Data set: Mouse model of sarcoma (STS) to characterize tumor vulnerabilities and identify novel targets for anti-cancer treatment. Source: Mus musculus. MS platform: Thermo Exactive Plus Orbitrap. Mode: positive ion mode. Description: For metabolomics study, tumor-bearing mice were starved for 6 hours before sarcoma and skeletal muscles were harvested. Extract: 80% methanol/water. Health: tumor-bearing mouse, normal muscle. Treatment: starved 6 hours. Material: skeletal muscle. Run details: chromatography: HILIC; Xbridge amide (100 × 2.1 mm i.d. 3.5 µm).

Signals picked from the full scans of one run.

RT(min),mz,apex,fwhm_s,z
6.10,146.981,2.4e4,22,-
6.15,822.597,6.6e4,81,-
6.15,748.576,4.0e4,47,-
6.15,798.593,3.5e4,58,-
6.20,794.605,3.0e5,54,1
6.22,743.578,9.5e4,53,-
6.22,718.574,7.5e4,54,-
6.22,823.604,3.3e4,57,-
6.22,92.844,2.8e4,16,-
6.22,143.129,2.1e4,15,-
6.27,166.086,4.6e5,5,-
6.27,821.624,2.0e4,42,-
6.30,536.166,1.9e4,52,-
6.32,726.542,2.6e4,53,1
6.35,178.134,2.9e5,15,1
6.37,92.733,8.1e4,31,-
6.37,820.621,3.5e4,45,-
6.37,92.844,3.5e4,15,-
6.37,795.567,2.4e4,44,-
6.37,809.652,2.0e4,47,-
6.40,772.585,3.1e5,44,1
6.40,744.591,2.7e5,40,1
6.40,812.607,1.1e5,51,1
6.40,84.509,5.9e4,9,-
6.40,487.179,3.0e4,21,-
6.40,88.061,2.1e4,37,-
6.42,171.149,4.8e5,90,-
6.42,244.093,3.4e5,25,1
6.42,111.092,3.0e5,109,1
6.42,184.064,6.9e4,44,-
6.45,244.155,9.5e4,26,1
6.45,266.075,5.7e4,25,-
6.45,342.073,3.0e4,11,-
6.45,81.618,2.9e4,16,-
6.45,84.620,2.7e4,15,-
6.49,217.082,2.1e4,24,-
6.52,120.084,4.4e4,22,-
6.52,170.060,2.5e4,18,-
6.52,75.055,2.1e4,24,-
6.54,811.604,3.9e5,49,-
6.54,114.091,3.3e5,106,-
6.54,84.509,1.1e5,21,-
6.54,770.604,9.8e4,40,1
6.54,144.081,6.3e4,19,-
6.54,763.594,6.2e4,27,-
6.54,120.076,5.6e4,10,-
6.54,768.553,4.6e4,38,1
6.54,90.066,2.5e4,42,-
6.54,81.730,1.8e4,25,-
6.56,146.060,2.8e5,91,1
6.56,123.055,1.7e5,54,-
6.56,118.065,1.2e5,22,-
6.56,103.050,9.8e4,24,-
6.56,159.092,7.3e4,18,-
6.56,235.093,5.5e4,24,-
6.56,120.086,5.2e4,13,-
6.56,93.070,3.9e4,24,-
6.56,85.028,3.8e4,7,-
6.56,814.537,2.8e4,26,-
6.56,232.166,2.6e4,7,-
6.56,86.024,2.0e4,24,-
6.56,102.046,1.9e4,23,-
6.56,120.088,1.8e4,5,-
6.59,166.093,4.5e4,17,-
6.59,121.078,3.8e4,19,-
6.59,157.084,1.8e4,94,-
6.61,736.576,1.4e5,27,1
6.61,400.172,3.3e4,16,-
6.61,79.054,2.1e4,21,-
6.61,788.609,2.0e4,32,-
6.61,105.070,2.0e4,31,-
6.61,239.149,2.0e4,54,-
6.61,290.269,1.9e4,45,-
6.63,149.060,1.4e5,23,-
6.63,245.077,1.3e5,15,1
6.63,256.097,8.9e4,16,1
6.63,116.118,7.9e4,11,-
6.63,209.056,6.4e4,16,-
6.63,127.123,5.6e4,16,-
6.63,205.086,4.0e4,208,-
6.63,208.170,2.3e4,51,-
6.63,185.140,2.3e4,13,-
6.63,134.027,2.2e4,24,-
6.63,179.045,2.1e4,12,-
6.63,232.134,1.9e4,9,-
6.65,131.049,1.5e5,20,-
6.65,91.054,9.8e4,30,-
6.65,227.079,7.6e4,17,1
6.65,107.049,6.8e4,23,-
6.65,167.084,5.2e4,20,-
6.65,366.187,3.2e4,9,-
6.65,130.050,3.1e4,13,-
6.67,257.075,2.4e5,15,1
6.67,273.049,1.4e5,13,-
6.67,857.586,5.7e4,29,1
6.67,248.078,3.5e4,27,-
6.67,828.552,3.0e4,35,-
6.67,772.528,2.7e4,32,1
6.67,264.055,2.5e4,27,-
6.67,243.053,2.4e4,20,-
6.67,245.060,1.8e4,23,-
6.69,254.136,1.1e5,14,1
6.69,85.029,6.9e4,12,-
6.69,210.050,6.2e4,20,-
6.69,166.095,5.9e4,10,-
6.69,173.081,2.9e4,16,-
6.69,88.112,2.5e4,19,-
6.69,873.560,2.3e4,33,-
6.72,211.144,8.6e4,10,-
6.72,233.152,5.2e4,16,-
6.72,238.094,2.3e4,72,-
6.74,267.059,3.8e5,10,1
6.74,169.134,1.5e5,12,1
6.74,132.106,8.2e4,25,-
6.74,260.186,4.5e4,38,-
6.74,99.055,2.4e4,55,-
6.74,209.092,2.3e4,17,-
6.74,144.139,2.2e4,13,-
6.74,132.053,2.1e4,18,-
6.74,132.093,2.0e4,25,-
6.76,856.583,1.1e5,37,-
6.76,283.033,8.6e4,8,-
6.76,286.115,8.1e4,16,-
6.76,798.542,7.3e4,29,-
6.76,274.274,5.5e4,18,-
6.76,872.557,4.0e4,32,-
6.76,162.998,3.0e4,12,-
6.76,578.442,2.4e4,20,-
6.76,192.102,1.8e4,9,-
6.76,266.088,1.8e4,31,-
6.78,298.097,1.1e5,39,-
6.78,101.107,1.1e5,11,-
6.78,288.075,4.8e4,19,-
6.78,203.139,4.4e4,9,-
6.78,314.092,3.6e4,38,-
6.78,87.094,2.9e4,26,-
6.78,226.180,2.2e4,29,-
6.78,172.145,2.0e4,8,-
6.78,182.031,2.0e4,38,-
6.80,114.128,2.3e5,9,1
6.80,141.102,5.1e4,12,-
6.80,242.114,4.3e4,26,-
6.82,140.038,1.1e5,14,-
6.82,87.044,5.4e4,9,-
6.82,160.108,3.5e4,7,-
6.85,102.103,1.7e5,8,-
6.85,152.057,1.1e5,9,-
6.85,166.073,4.2e4,16,-
6.85,546.489,3.8e4,15,-
6.85,175.072,1.9e4,13,-
6.85,288.290,1.9e4,17,-
6.85,230.248,1.8e4,16,-
6.87,247.094,2.9e5,31,1
6.87,284.099,8.5e4,9,-
6.87,322.055,5.4e4,9,-
6.87,306.081,4.6e4,9,-
6.87,799.545,3.8e4,26,-
6.87,269.125,2.5e4,25,-
6.87,286.034,2.2e4,17,-
6.87,359.125,2.0e4,15,-
6.87,270.061,1.8e4,23,-
6.89,230.139,2.2e5,9,1
6.89,124.087,1.7e5,120,-
6.89,302.197,1.3e5,8,1
6.89,132.077,1.2e5,32,-
6.89,175.058,1.2e5,11,-
6.89,100.076,4.8e4,72,-
6.89,134.996,3.4e4,12,-
6.89,176.023,2.8e4,15,-
6.89,221.004,2.1e4,8,-
6.91,137.046,3.9e5,51,-
6.91,202.119,2.2e5,12,1
6.91,160.046,1.0e5,16,-
6.91,111.067,5.5e4,21,-
6.91,200.086,3.1e4,17,-
6.91,172.097,2.7e4,28,-
6.91,283.141,2.6e4,13,-
6.91,138.055,2.6e4,12,-
6.91,188.055,2.4e4,13,-
6.91,186.076,2.3e4,15,-
6.91,145.076,2.2e4,96,-
6.91,211.069,2.1e4,5,-
6.91,129.066,1.9e4,28,-
6.91,162.043,1.9e4,13,-
6.94,130.087,3.0e5,16,1
6.94,176.066,1.2e5,23,-
6.94,244.079,1.2e5,11,1
6.94,159.028,1.1e5,19,-
6.94,247.058,1.0e5,19,-
6.94,248.081,6.6e4,16,-
6.94,260.053,6.6e4,12,-
6.94,204.087,5.0e4,11,-
6.94,116.118,3.9e4,8,-
6.94,183.113,3.6e4,8,-
6.94,135.044,2.7e4,13,-
6.94,186.088,2.5e4,9,-
6.94,198.989,2.3e4,16,-
6.94,271.097,2.1e4,19,-
6.94,280.103,2.1e4,26,-
6.94,160.097,2.1e4,13,-
